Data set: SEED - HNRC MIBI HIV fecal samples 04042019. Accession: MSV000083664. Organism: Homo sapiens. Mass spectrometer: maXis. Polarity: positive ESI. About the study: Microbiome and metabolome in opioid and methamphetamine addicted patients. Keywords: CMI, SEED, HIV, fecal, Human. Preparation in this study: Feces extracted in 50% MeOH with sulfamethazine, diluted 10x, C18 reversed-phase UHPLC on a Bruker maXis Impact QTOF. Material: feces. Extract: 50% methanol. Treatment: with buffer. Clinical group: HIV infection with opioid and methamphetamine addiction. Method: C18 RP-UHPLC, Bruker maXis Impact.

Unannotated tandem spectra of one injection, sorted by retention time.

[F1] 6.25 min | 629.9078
87.046 / 1300 | 89.062 / 5937 | 102.070 / 954 | 124.083 / 836 | 131.073 / 630 | 133.089 / 9999 | 144.080 / 2795 | 147.084 / 1487 | 155.102 / 1041 | 166.093 / 2051 |
173.100 / 900 | 175.099 / 851 | 177.116 / 5903 | 178.121 / 612 | 188.107 / 1352 | 191.111 / 595 | 210.120 / 737 | 221.142 / 1431 | 259.210 / 852 | 265.170 / 510 |
361.241 / 657 | 393.216 / 1115 | 437.242 / 1389 | 481.270 / 1737 | 495.265 / 508 | 525.297 / 2447 | 526.300 / 501 | 539.298 / 811 | 569.326 / 2768 | 570.332 / 908 |
583.319 / 839 | 613.352 / 2077 | 614.354 / 727 | 626.409 / 1515 | 627.346 / 801 | 627.413 / 613

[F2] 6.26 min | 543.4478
90.058 / 8769 | 91.060 / 333 | 95.088 / 336 | 109.104 / 341 | 183.178 / 1382 | 184.182 / 208 | 254.217 / 211 | 272.228 / 9999 | 273.231 / 1824

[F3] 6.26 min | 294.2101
95.087 / 327 | 112.039 / 2895 | 163.035 / 400 | 224.145 / 327 | 226.163 / 285 | 226.258 / 470 | 241.150 / 497 | 242.151 / 289 | 243.165 / 435 | 259.162 / 319 |
266.187 / 1348 | 267.186 / 612 | 276.201 / 296 | 284.196 / 843 | 285.199 / 889 | 294.209 / 9999

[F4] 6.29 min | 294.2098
95.088 / 255 | 112.040 / 2759 | 223.140 / 234 | 223.171 / 275 | 226.164 / 219 | 244.173 / 195 | 266.186 / 382 | 267.184 / 358 | 268.163 / 189 | 282.179 / 317 |
284.199 / 551 | 285.202 / 382 | 288.186 / 338 | 294.209 / 9999

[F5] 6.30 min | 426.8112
90.058 / 4375 | 95.088 / 267 | 109.105 / 264 | 183.179 / 561 | 223.143 / 1228 | 224.146 / 269 | 225.157 / 474 | 241.152 / 1481 | 242.156 / 264 | 243.166 / 572 |
254.217 / 327 | 259.165 / 1839 | 261.175 / 539 | 264.168 / 291 | 266.185 / 7050 | 267.187 / 1160 | 272.226 / 1224 | 273.230 / 270 | 277.175 / 533 | 282.177 / 389 |
284.195 / 8124 | 285.198 / 1731 | 302.206 / 6840 | 303.210 / 831 | 310.175 / 8061 | 311.178 / 1570 | 314.169 / 304 | 320.216 / 1008 | 328.186 / 9999 | 329.189 / 1656 |
346.197 / 2353 | 347.199 / 307 | 350.310 / 426 | 367.341 / 384 | 399.226 / 1246 | 400.224 / 391

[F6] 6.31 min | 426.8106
90.057 / 4809 | 95.088 / 596 | 183.178 / 448 | 223.140 / 1705 | 225.157 / 382 | 239.137 / 311 | 241.152 / 2088 | 243.168 / 738 | 254.215 / 478 | 259.164 / 1592 |
261.178 / 796 | 264.170 / 327 | 266.184 / 7138 | 267.188 / 1463 | 272.227 / 1036 | 277.175 / 299 | 282.181 / 429 | 284.195 / 9735 | 285.197 / 1927 | 288.187 / 457 |
302.206 / 8041 | 303.209 / 1136 | 310.175 / 8920 | 311.178 / 1576 | 314.167 / 351 | 320.217 / 1321 | 328.185 / 9999 | 329.188 / 2092 | 330.185 / 483 | 346.196 / 1949 |
347.199 / 424 | 350.316 / 673 | 367.338 / 453 | 373.246 / 311 | 399.224 / 1390 | 400.226 / 332

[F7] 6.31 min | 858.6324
316.192 / 9999 | 317.195 / 1589 | 757.484 / 232 | 758.488 / 629

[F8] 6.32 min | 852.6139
133.088 / 602 | 177.115 / 399 | 254.217 / 234 | 272.228 / 213 | 277.222 / 459 | 310.174 / 988 | 311.132 / 785 | 316.192 / 9047 | 328.186 / 1528 | 329.191 / 316 |
346.197 / 391 | 399.224 / 656 | 537.405 / 467 | 581.394 / 7821 | 582.398 / 2780 | 583.399 / 463 | 599.403 / 334 | 735.502 / 478 | 736.507 / 256 | 752.528 / 2373 |
753.531 / 1213 | 754.534 / 340 | 757.484 / 9999 | 758.488 / 4108 | 759.490 / 719

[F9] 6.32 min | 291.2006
72.961 / 681 | 81.999 / 559 | 95.087 / 576 | 109.993 / 521 | 136.937 / 565 | 142.994 / 737 | 146.018 / 642 | 164.028 / 1506 | 221.125 / 493 | 223.142 / 2264 |
235.065 / 559 | 239.136 / 604 | 241.152 / 2546 | 243.170 / 1661 | 254.212 / 487 | 259.163 / 1583 | 261.184 / 847 | 264.133 / 626 | 264.172 / 692 | 266.185 / 7548 |
267.187 / 1650 | 270.175 / 498 | 277.178 / 1196 | 279.201 / 482 | 282.143 / 504 | 282.178 / 637 | 284.196 / 9999 | 285.199 / 1295

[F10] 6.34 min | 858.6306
316.192 / 9999 | 317.195 / 1649 | 318.197 / 215 | 757.484 / 333 | 758.488 / 837 | 759.490 / 262

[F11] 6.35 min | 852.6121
133.089 / 539 | 177.115 / 261 | 277.220 / 310 | 310.176 / 630 | 311.133 / 1159 | 316.192 / 5532 | 328.187 / 1091 | 346.197 / 240 | 399.224 / 375 | 537.403 / 329 |
581.393 / 4580 | 582.397 / 1824 | 583.400 / 373 | 599.402 / 230 | 735.495 / 345 | 736.505 / 202 | 752.527 / 1587 | 753.530 / 871 | 754.531 / 203 | 757.484 / 9999 |
758.487 / 3842 | 759.494 / 627 | 779.465 / 466 | 780.469 / 203

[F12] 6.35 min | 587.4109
298.316 / 1359 | 299.316 / 394 | 316.191 / 9999 | 316.327 / 1678 | 317.196 / 1755 | 317.330 / 475 | 318.200 / 206 | 544.334 / 321

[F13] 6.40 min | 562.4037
87.046 / 358 | 89.062 / 4638 | 121.067 / 2976 | 131.073 / 363 | 133.088 / 7909 | 134.092 / 557 | 135.084 / 727 | 147.083 / 2230 | 149.099 / 564 | 163.115 / 1088 |
165.094 / 3608 | 166.096 / 431 | 167.109 / 440 | 175.099 / 451 | 177.115 / 3208 | 191.110 / 454 | 209.120 / 1361 | 211.134 / 364 | 219.178 / 9042 | 220.181 / 1326 |
221.142 / 854 | 245.193 / 844 | 263.205 / 9999 | 264.208 / 1863 | 265.167 / 314 | 289.220 / 377 | 294.209 / 3203 | 307.231 / 1395 | 359.210 / 337 | 447.264 / 1528 |
448.268 / 416 | 522.319 / 323 | 545.375 / 2541 | 546.380 / 1069 | 559.338 / 422 | 562.402 / 781

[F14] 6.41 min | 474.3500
89.062 / 2130 | 93.072 / 473 | 119.052 / 428 | 120.969 / 952 | 121.067 / 4167 | 133.088 / 3064 | 135.083 / 770 | 135.120 / 310 | 147.083 / 1401 | 163.113 / 821 |
165.095 / 3059 | 166.096 / 555 | 176.995 / 377 | 177.115 / 1037 | 195.006 / 1361 | 209.120 / 1262 | 219.178 / 4553 | 220.182 / 1330 | 243.122 / 446 | 245.196 / 351 |
263.204 / 4118 | 264.207 / 688 | 271.160 / 321 | 307.232 / 391 | 313.279 / 4030 | 314.282 / 594 | 353.274 / 661 | 359.212 / 1759 | 360.214 / 399 | 415.224 / 913 |
433.239 / 9999 | 434.243 / 1621 | 457.323 / 749 | 471.280 / 1210 | 471.783 / 1442 | 472.283 / 641

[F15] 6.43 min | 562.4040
87.046 / 449 | 89.062 / 5629 | 90.064 / 453 | 93.073 / 338 | 99.118 / 391 | 121.067 / 3408 | 131.073 / 498 | 133.088 / 8085 | 134.091 / 579 | 135.083 / 588 |
147.083 / 2209 | 148.086 / 488 | 149.097 / 636 | 163.114 / 1368 | 165.094 / 3957 | 166.097 / 798 | 177.115 / 3132 | 178.119 / 395 | 191.110 / 637 | 209.121 / 1900 |
219.178 / 9999 | 220.182 / 1401 | 221.143 / 542 | 245.193 / 836 | 253.146 / 411 | 261.224 / 341 | 263.205 / 9262 | 264.207 / 2036 | 289.220 / 521 | 294.208 / 563 |
307.232 / 1531 | 447.265 / 1273 | 545.377 / 2284 | 546.377 / 682 | 559.337 / 429 | 562.403 / 640

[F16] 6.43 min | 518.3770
89.061 / 4592 | 93.072 / 711 | 119.052 / 443 | 121.067 / 5746 | 133.089 / 7172 | 134.092 / 840 | 135.084 / 964 | 135.120 / 558 | 147.083 / 2480 | 149.099 / 823 |
163.115 / 1037 | 165.093 / 5068 | 166.098 / 1200 | 177.115 / 2203 | 184.077 / 536 | 191.110 / 630 | 209.120 / 2169 | 210.123 / 450 | 219.178 / 9999 | 220.181 / 1407 |
245.195 / 747 | 253.144 / 716 | 263.204 / 8612 | 264.208 / 1514 | 271.159 / 621 | 307.232 / 1142 | 315.184 / 682 | 403.237 / 2049 | 404.241 / 536 | 478.286 / 577 |
478.793 / 567 | 501.347 / 1672 | 502.352 / 737 | 515.312 / 1662 | 515.808 / 956 | 516.307 / 548

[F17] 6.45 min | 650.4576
87.047 / 754 | 89.062 / 4587 | 121.068 / 2026 | 131.073 / 900 | 133.088 / 9535 | 134.091 / 724 | 135.082 / 500 | 135.118 / 478 | 147.083 / 1900 | 149.099 / 777 |
163.114 / 410 | 165.093 / 3210 | 167.110 / 540 | 175.099 / 586 | 177.115 / 4853 | 178.121 / 435 | 191.111 / 950 | 207.010 / 460 | 209.121 / 998 | 211.136 / 1028 |
219.178 / 7865 | 220.183 / 1348 | 221.143 / 1008 | 233.190 / 430 | 245.196 / 747 | 255.163 / 450 | 261.225 / 453 | 263.204 / 9999 | 264.208 / 1896 | 277.221 / 430 |
307.230 / 1300 | 535.317 / 1091 | 633.428 / 2959 | 634.431 / 1006 | 647.449 / 438 | 650.455 / 2502

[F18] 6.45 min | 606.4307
87.046 / 779 | 89.062 / 4658 | 121.067 / 2084 | 131.072 / 680 | 133.088 / 9999 | 134.090 / 359 | 147.084 / 1882 | 149.097 / 826 | 163.114 / 1008 | 165.094 / 3127 |
166.096 / 646 | 167.111 / 513 | 177.115 / 3545 | 178.120 / 508 | 191.110 / 1512 | 193.124 / 463 | 209.120 / 710 | 211.136 / 463 | 219.178 / 7167 | 220.181 / 1853 |
221.142 / 712 | 230.046 / 420 | 233.192 / 561 | 235.136 / 595 | 245.193 / 824 | 263.205 / 9867 | 264.207 / 1307 | 289.221 / 534 | 307.230 / 1930 | 308.232 / 433 |
316.194 / 476 | 491.294 / 1316 | 492.298 / 399 | 589.400 / 2320 | 590.406 / 901 | 606.426 / 1183

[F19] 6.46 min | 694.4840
87.047 / 730 | 89.062 / 4492 | 90.066 / 760 | 110.073 / 614 | 121.068 / 2054 | 131.072 / 1495 | 133.088 / 9999 | 147.081 / 1827 | 163.115 / 831 | 165.093 / 3464 |
167.108 / 831 | 175.100 / 1047 | 177.115 / 3847 | 178.117 / 579 | 191.112 / 1429 | 209.120 / 1424 | 211.138 / 901 | 219.178 / 8222 | 220.181 / 1052 | 221.140 / 1445 |
233.197 / 1103 | 245.197 / 876 | 253.148 / 619 | 255.165 / 881 | 263.203 / 8461 | 264.207 / 1838 | 265.173 / 755 | 277.222 / 922 | 289.218 / 846 | 307.234 / 1470 |
498.263 / 589 | 579.343 / 599 | 677.455 / 3423 | 678.463 / 1510 | 679.452 / 654 | 694.484 / 3615

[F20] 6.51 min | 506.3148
89.060 / 189 | 93.073 / 195 | 111.047 / 184 | 127.036 / 180 | 135.121 / 193 | 147.083 / 171 | 184.076 / 175 | 195.006 / 1510 | 233.193 / 231 | 243.125 / 258 |
259.108 / 198 | 313.276 / 1143 | 314.279 / 218 | 378.140 / 178 | 456.282 / 646 | 456.782 / 251 | 491.307 / 460 | 503.341 / 597 | 504.337 / 644 | 506.315 / 9999

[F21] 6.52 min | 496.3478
86.098 / 552 | 104.109 / 2336 | 125.003 / 889 | 184.077 / 9999 | 185.081 / 583 | 258.113 / 241 | 313.281 / 694 | 314.282 / 203 | 478.335 / 547 | 493.318 / 736 |
494.323 / 354 | 496.347 / 1454

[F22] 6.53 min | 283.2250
114.027 / 1349 | 136.933 / 482 | 283.223 / 9999

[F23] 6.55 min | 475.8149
87.046 / 774 | 89.063 / 5331 | 93.072 / 1113 | 102.070 / 906 | 119.052 / 806 | 121.068 / 9999 | 133.089 / 7851 | 135.083 / 864 | 144.080 / 1152 | 147.085 / 3174 |
149.101 / 1145 | 165.095 / 3493 | 166.095 / 1094 | 177.116 / 3889 | 221.143 / 1111 | 233.195 / 7514 | 234.200 / 1340 | 277.222 / 3359 | 278.227 / 735 | 339.296 / 1841 |
363.184 / 1743 | 407.214 / 3764 | 408.214 / 826 | 451.240 / 3283 | 452.246 / 1047

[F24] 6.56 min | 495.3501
87.046 / 782 | 89.062 / 4318 | 93.073 / 770 | 104.110 / 2719 | 121.068 / 5400 | 122.070 / 611 | 124.084 / 524 | 125.003 / 568 | 133.089 / 6025 | 144.080 / 1072 |
147.084 / 2231 | 149.099 / 983 | 163.116 / 859 | 165.095 / 2304 | 166.095 / 943 | 177.117 / 2925 | 184.077 / 9999 | 221.142 / 806 | 233.195 / 6342 | 234.198 / 1064 |
277.223 / 3078 | 278.226 / 612 | 313.281 / 522 | 363.186 / 1488 | 407.213 / 2824 | 451.241 / 3071 | 481.273 / 612 | 493.324 / 7704

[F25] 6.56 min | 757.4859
133.089 / 126 | 177.116 / 60 | 233.195 / 52 | 277.222 / 78 | 278.226 / 65 | 737.508 / 55 | 754.537 / 131 | 757.487 / 9999

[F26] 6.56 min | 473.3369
80.056 / 751 | 87.047 / 697 | 89.062 / 4873 | 93.071 / 920 | 102.070 / 1243 | 103.057 / 712 | 118.080 / 464 | 119.089 / 929 | 121.068 / 9999 | 122.072 / 538 |
133.089 / 5707 | 135.083 / 757 | 147.085 / 2575 | 149.100 / 876 | 150.070 / 510 | 163.116 / 762 | 165.095 / 2522 | 166.095 / 486 | 177.116 / 2329 | 189.048 / 589 |
199.098 / 486 | 207.060 / 509 | 209.120 / 467 | 233.074 / 658 | 233.195 / 6796 | 234.198 / 598 | 240.116 / 662 | 277.101 / 566 | 277.222 / 2198 | 363.185 / 864 |
407.214 / 2007 | 451.241 / 1592 | 453.271 / 1036

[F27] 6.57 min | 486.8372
73.031 / 458 | 80.057 / 770 | 87.046 / 676 | 89.062 / 5903 | 91.057 / 557 | 93.073 / 1156 | 102.070 / 1454 | 119.052 / 404 | 119.088 / 524 | 121.068 / 9999 |
122.071 / 1044 | 124.084 / 1225 | 131.075 / 500 | 133.089 / 7001 | 134.093 / 467 | 135.084 / 599 | 135.119 / 396 | 146.097 / 363 | 147.084 / 3186 | 149.099 / 1276 |
150.072 / 493 | 155.102 / 556 | 163.116 / 762 | 165.094 / 3520 | 166.098 / 447 | 177.116 / 3010 | 209.122 / 726 | 221.143 / 447 | 233.195 / 6601 | 234.199 / 1227 |
277.222 / 3200 | 278.226 / 823 | 363.186 / 1393 | 407.212 / 2341 | 408.218 / 439 | 451.239 / 2444

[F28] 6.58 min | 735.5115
87.048 / 902 | 89.063 / 4331 | 121.069 / 2058 | 131.075 / 971 | 133.090 / 8979 | 134.094 / 662 | 135.086 / 319 | 147.085 / 2052 | 149.101 / 1060 | 163.117 / 499 |
165.097 / 2495 | 166.100 / 288 | 167.112 / 443 | 175.102 / 968 | 177.118 / 3718 | 178.122 / 383 | 191.113 / 762 | 193.128 / 532 | 209.124 / 893 | 211.140 / 537 |
219.130 / 255 | 221.146 / 745 | 233.198 / 8002 | 234.201 / 1492 | 235.141 / 363 | 247.213 / 308 | 255.167 / 338 | 259.214 / 1167 | 265.173 / 344 | 275.246 / 522 |
277.225 / 9999 | 278.229 / 2136 | 303.241 / 513 | 321.253 / 1109 | 322.256 / 273 | 735.512 / 570

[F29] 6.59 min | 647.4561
87.048 / 675 | 89.063 / 4401 | 119.053 / 242 | 121.069 / 3110 | 122.073 / 281 | 131.075 / 575 | 133.090 / 7621 | 134.094 / 591 | 135.086 / 393 | 147.086 / 2588 |
148.089 / 293 | 149.101 / 1202 | 163.117 / 590 | 165.096 / 3215 | 166.100 / 367 | 167.112 / 403 | 175.102 / 512 | 177.118 / 2912 | 178.122 / 244 | 191.113 / 689 |
193.128 / 383 | 209.124 / 1023 | 211.139 / 354 | 221.145 / 502 | 233.198 / 9823 | 234.201 / 1816 | 235.140 / 264 | 247.213 / 257 | 259.214 / 912 | 275.246 / 423 |
277.225 / 9999 | 278.229 / 2074 | 303.241 / 327 | 321.252 / 854 | 535.327 / 349 | 647.455 / 361

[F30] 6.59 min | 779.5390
87.048 / 1144 | 89.063 / 4536 | 121.069 / 1836 | 131.075 / 1227 | 133.090 / 9638 | 134.094 / 682 | 147.085 / 1942 | 149.101 / 1030 | 163.117 / 468 | 165.096 / 2280 |
166.100 / 283 | 167.112 / 475 | 175.102 / 1330 | 177.118 / 4231 | 178.121 / 418 | 191.113 / 792 | 193.128 / 585 | 209.124 / 828 | 211.139 / 578 | 219.130 / 390 |
221.145 / 933 | 233.198 / 7709 | 234.201 / 1363 | 235.140 / 383 | 247.213 / 313 | 255.167 / 395 | 259.214 / 1262 | 265.173 / 461 | 275.246 / 585 | 277.225 / 9999 |
278.229 / 2103 | 303.241 / 621 | 309.200 / 339 | 321.252 / 1232 | 322.256 / 330 | 779.539 / 778

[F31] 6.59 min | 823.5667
87.048 / 1243 | 89.063 / 4494 | 117.095 / 334 | 121.069 / 1617 | 131.075 / 1432 | 133.090 / 9999 | 134.094 / 723 | 147.085 / 1738 | 149.101 / 915 | 163.117 / 427 |
165.097 / 2119 | 167.112 / 478 | 175.102 / 1492 | 177.118 / 4453 | 178.122 / 403 | 191.113 / 807 | 193.128 / 573 | 209.124 / 763 | 211.139 / 651 | 219.130 / 486 |
221.145 / 1016 | 233.197 / 6806 | 234.201 / 1211 | 235.140 / 442 | 247.214 / 329 | 255.167 / 449 | 259.214 / 1352 | 265.173 / 509 | 275.246 / 586 | 277.225 / 9862 |
278.229 / 1952 | 303.241 / 723 | 309.200 / 360 | 321.252 / 1361 | 322.256 / 323 | 823.566 / 949

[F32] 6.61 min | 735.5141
87.048 / 1071 | 89.064 / 4621 | 121.070 / 2223 | 131.075 / 1006 | 133.091 / 9081 | 134.094 / 631 | 135.087 / 327 | 147.086 / 2132 | 149.102 / 1046 | 163.118 / 511 |
165.097 / 2478 | 166.100 / 298 | 167.113 / 449 | 175.103 / 931 | 177.119 / 3747 | 178.122 / 359 | 191.113 / 742 | 193.129 / 543 | 209.125 / 878 | 211.140 / 527 |
219.130 / 253 | 221.146 / 713 | 233.198 / 8241 | 234.202 / 1586 | 235.141 / 314 | 247.215 / 302 | 255.168 / 329 | 259.215 / 1188 | 265.174 / 340 | 275.247 / 551 |
277.226 / 9999 | 278.230 / 2082 | 303.242 / 497 | 321.254 / 1103 | 322.257 / 250 | 735.513 / 534

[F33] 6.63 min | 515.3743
87.048 / 292 | 89.063 / 3693 | 90.067 / 203 | 91.058 / 215 | 93.074 / 424 | 119.053 / 404 | 119.090 / 357 | 121.069 / 6064 | 122.073 / 572 | 133.091 / 4538 |
134.094 / 341 | 135.085 / 570 | 135.121 / 273 | 147.086 / 2993 | 148.089 / 337 | 149.101 / 1036 | 149.138 / 254 | 150.073 / 305 | 159.123 / 353 | 163.117 / 575 |
165.097 / 4318 | 166.100 / 516 | 177.120 / 1306 | 191.113 / 275 | 209.124 / 1206 | 233.198 / 9999 | 234.201 / 1800 | 259.215 / 301 | 277.225 / 6347 | 278.229 / 1359 |
315.190 / 225 | 321.252 / 288 | 403.245 / 622

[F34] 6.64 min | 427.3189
89.063 / 2785 | 91.058 / 439 | 93.073 / 882 | 103.058 / 360 | 118.082 / 312 | 119.054 / 462 | 119.089 / 470 | 121.069 / 9999 | 122.073 / 980 | 133.091 / 2561 |
134.094 / 210 | 135.085 / 513 | 147.085 / 2395 | 148.089 / 307 | 149.101 / 739 | 149.137 / 222 | 150.073 / 449 | 159.123 / 320 | 163.117 / 420 | 165.097 / 4843 |
166.100 / 624 | 177.129 / 594 | 209.124 / 1158 | 217.176 / 241 | 227.135 / 223 | 233.198 / 6596 | 234.201 / 1161 | 271.162 / 235 | 277.225 / 2472 | 278.229 / 519 |
315.190 / 1446 | 316.193 / 256

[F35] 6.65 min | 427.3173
89.063 / 2697 | 91.058 / 424 | 93.073 / 917 | 103.058 / 271 | 118.081 / 267 | 119.053 / 411 | 119.089 / 373 | 121.069 / 9999 | 122.072 / 901 | 133.090 / 2480 |
134.094 / 210 | 135.084 / 466 | 135.122 / 319 | 147.085 / 2463 | 148.088 / 308 | 149.101 / 656 | 150.072 / 398 | 159.122 / 328 | 163.116 / 373 | 165.096 / 5019 |
166.099 / 540 | 177.130 / 527 | 209.123 / 1146 | 217.176 / 226 | 227.135 / 217 | 233.197 / 6122 | 234.200 / 1086 | 271.161 / 236 | 277.224 / 2419 | 278.228 / 495 |
315.189 / 1307 | 316.192 / 305

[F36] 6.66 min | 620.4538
87.047 / 502 | 89.063 / 3772 | 121.069 / 2517 | 131.075 / 567 | 133.090 / 8671 | 134.093 / 581 | 147.085 / 1980 | 149.101 / 767 | 163.117 / 439 | 165.096 / 3635 |
166.099 / 402 | 167.111 / 415 | 175.102 / 495 | 177.118 / 3869 | 191.113 / 677 | 193.128 / 327 | 209.123 / 1371 | 211.139 / 443 | 221.145 / 898 | 233.197 / 7817 |
234.200 / 1359 | 235.139 / 318 | 253.151 / 324 | 259.213 / 823 | 265.172 / 464 | 277.224 / 9999 | 278.228 / 2052 | 303.241 / 441 | 321.252 / 1459 | 322.255 / 374 |
343.206 / 367 | 491.299 / 1551 | 492.302 / 438 | 603.427 / 3376 | 604.430 / 1222 | 620.454 / 2597

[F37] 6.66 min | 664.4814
87.047 / 641 | 89.063 / 3935 | 121.069 / 2002 | 131.074 / 702 | 133.090 / 8671 | 134.093 / 669 | 147.085 / 1680 | 149.100 / 696 | 163.117 / 447 | 165.096 / 2956 |
166.099 / 361 | 167.111 / 411 | 175.102 / 702 | 177.117 / 4045 | 178.121 / 426 | 191.112 / 669 | 193.128 / 328 | 209.123 / 1297 | 211.138 / 477 | 221.145 / 1083 |
233.197 / 7094 | 234.200 / 1247 | 235.139 / 336 | 259.213 / 1034 | 265.172 / 538 | 275.244 / 337 | 277.224 / 9999 | 278.228 / 2119 | 303.240 / 477 | 321.252 / 1581 |
322.255 / 381 | 365.219 / 367 | 535.326 / 1058 | 647.454 / 3430 | 648.457 / 1339 | 664.480 / 4057

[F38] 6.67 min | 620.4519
87.047 / 464 | 89.063 / 4155 | 121.068 / 2636 | 131.074 / 556 | 133.090 / 8417 | 134.093 / 608 | 147.085 / 1881 | 149.100 / 746 | 163.116 / 473 | 165.095 / 3525 |
166.099 / 417 | 167.111 / 383 | 175.102 / 539 | 177.117 / 3816 | 178.120 / 354 | 191.111 / 653 | 209.123 / 1420 | 211.138 / 435 | 221.144 / 931 | 233.196 / 7909 |
234.199 / 1371 | 235.139 / 321 | 253.150 / 322 | 259.212 / 839 | 265.171 / 482 | 277.223 / 9999 | 278.227 / 2220 | 303.240 / 424 | 321.250 / 1467 | 322.254 / 327 |
343.205 / 307 | 491.296 / 1592 | 492.300 / 412 | 603.424 / 3515 | 604.428 / 1319 | 620.452 / 2754

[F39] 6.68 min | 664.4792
87.047 / 589 | 89.063 / 3955 | 121.068 / 1896 | 131.074 / 676 | 133.090 / 8700 | 134.093 / 581 | 147.085 / 1769 | 149.100 / 746 | 163.116 / 414 | 165.095 / 2966 |
166.099 / 344 | 167.111 / 410 | 175.101 / 679 | 177.117 / 4160 | 178.121 / 410 | 191.112 / 704 | 209.123 / 1211 | 211.138 / 431 | 221.144 / 1008 | 233.196 / 7221 |
234.200 / 1240 | 235.139 / 359 | 259.212 / 933 | 265.171 / 525 | 275.244 / 341 | 277.223 / 9999 | 278.227 / 2023 | 303.239 / 511 | 309.199 / 361 | 321.250 / 1427 |
365.219 / 372 | 535.325 / 1047 | 536.329 / 344 | 647.452 / 3371 | 648.455 / 1352 | 664.479 / 3886

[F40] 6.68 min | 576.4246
87.047 / 366 | 89.063 / 3654 | 121.068 / 3181 | 131.074 / 356 | 133.090 / 7831 | 134.093 / 585 | 135.085 / 290 | 147.085 / 2115 | 149.100 / 756 | 163.116 / 396 |
165.095 / 4174 | 166.098 / 527 | 167.111 / 341 | 175.102 / 310 | 177.117 / 3484 | 178.120 / 318 | 191.111 / 590 | 209.123 / 1687 | 211.138 / 370 | 221.144 / 771 |
233.196 / 7929 | 234.199 / 1504 | 235.139 / 288 | 253.149 / 386 | 259.212 / 696 | 277.223 / 9999 | 278.227 / 2207 | 321.189 / 304 | 321.250 / 1205 | 359.216 / 388 |
403.242 / 318 | 447.270 / 2348 | 448.273 / 578 | 559.397 / 3115 | 560.400 / 1089 | 576.424 / 1258
